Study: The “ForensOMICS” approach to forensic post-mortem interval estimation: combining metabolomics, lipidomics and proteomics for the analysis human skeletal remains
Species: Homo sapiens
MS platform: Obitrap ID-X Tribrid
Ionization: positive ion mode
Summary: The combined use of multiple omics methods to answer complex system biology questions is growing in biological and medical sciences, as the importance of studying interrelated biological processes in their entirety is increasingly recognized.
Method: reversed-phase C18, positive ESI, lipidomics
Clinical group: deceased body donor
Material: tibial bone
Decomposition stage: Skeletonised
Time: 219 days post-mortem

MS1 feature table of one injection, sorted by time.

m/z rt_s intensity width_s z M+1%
610.6262 532 6.3e5 6 1 52
972.7373 532 4.0e5 4 1 64
725.6100 532 3.7e5 6 1 53
552.5154 532 3.2e5 5 - -
612.7627 532 2.9e5 14 - -
575.4146 532 2.4e5 6 - -
369.3534 532 2.1e5 5 - -
565.5683 533 9.6e5 5 1 44
522.4687 533 8.2e5 5 1 32
766.6574 533 2.8e5 7 - -
586.5210 533 2.5e5 5 - -
569.0708 533 2.2e5 14 - -
888.6151 533 1.9e5 19 - -
620.5995 533 1.9e5 3 - -
539.5052 534 5.2e5 5 1 32
829.6546 534 2.2e5 6 - -
750.6771 534 2.1e5 13 - -
565.5207 534 7.5e5 5 1 43
584.5628 534 5.4e5 5 1 37
587.5029 535 2.1e5 5 - -
700.6109 535 2.0e5 5 - -
828.6523 536 3.6e5 10 - -
728.6352 536 6.8e5 5 1 51
792.6731 536 4.4e5 8 1 44
1040.3382 536 3.5e5 4 1 95
946.7210 536 2.6e5 5 - -
600.4460 536 2.2e5 3 - -
537.5372 536 2.2e5 25 - -
580.5680 537 3.9e5 7 1 42
724.6262 537 2.0e5 7 - -
764.6422 537 1.9e5 12 - -
1087.7407 537 1.9e5 4 1 57
835.6683 538 3.0e5 5 1 69
721.6624 539 3.3e5 5 - -
651.7924 539 2.3e5 9 - -
730.6452 539 1.9e5 9 - -
654.6052 540 5.9e5 5 1 44
786.2550 540 3.8e5 3 1 70
642.6048 540 2.9e5 6 - -
856.6829 540 2.6e5 9 1 69
854.6677 540 1.9e5 9 1 77
574.5575 541 7.8e5 6 1 47
1057.2796 541 7.7e5 8 1 105
812.6635 541 4.7e5 4 - -
674.5034 541 1.9e5 18 - -
826.6786 541 8.5e5 5 1 49
1056.2788 541 6.9e5 8 - -
670.6520 541 6.6e5 5 - -
1084.3096 541 3.8e5 6 1 84
809.6536 541 3.3e5 4 - -
818.6887 541 3.2e5 7 1 61
1060.2765 541 2.6e5 7 - -
859.1062 541 2.5e5 12 - -
664.5956 541 2.4e5 5 - -
602.4758 541 2.3e5 8 - -
775.7077 541 2.0e5 14 1 74
757.6397 542 1.9e5 4 - -
909.6242 542 1.9e5 46 - -
722.6482 542 1.9e5 7 - -
699.5945 544 5.7e5 6 1 60
580.4286 544 5.6e5 5 - -
577.5679 544 5.3e5 6 - -
1059.2778 544 4.5e5 7 - -
756.6370 544 3.4e5 6 - -
642.1140 544 2.5e5 7 - -
671.6550 544 2.5e5 6 - -
680.8085 544 2.0e5 13 - -
934.8081 544 1.9e5 14 - -
761.6968 544 1.9e5 10 - -
800.6633 544 5.1e5 5 - -
770.6673 544 4.4e5 5 1 51
744.6519 544 4.0e5 6 1 63
636.7824 544 3.8e5 9 - -
563.7394 544 3.3e5 6 - -
470.3522 544 3.2e5 15 - -
497.3901 544 2.4e5 11 - -
801.0646 544 2.3e5 3 - -
760.6982 544 2.2e5 5 - -
627.1040 544 2.0e5 15 3 114
782.6886 544 2.0e5 4 - -
576.5151 544 1.9e5 2 - -
685.5680 544 1.8e5 4 - -
782.6526 545 5.0e5 5 1 51
725.6097 545 3.6e5 5 1 52
668.9857 545 3.3e5 10 - -
1071.7454 545 2.7e5 6 1 75
737.6583 545 2.2e5 5 - -
498.4316 545 2.1e5 4 - -
774.6971 545 2.1e5 5 - -
666.4687 545 1.9e5 13 - -
561.5732 545 7.3e5 5 1 43
509.7005 545 3.4e5 7 - -
594.5834 545 3.0e5 6 1 41
565.5684 545 2.9e5 7 - -
824.6573 545 2.4e5 5 - -
519.7132 545 2.4e5 16 - -
705.5155 545 2.1e5 6 - -
504.3692 545 1.9e5 11 3 65
583.7462 545 1.9e5 24 - -
747.6781 546 4.2e5 5 1 59
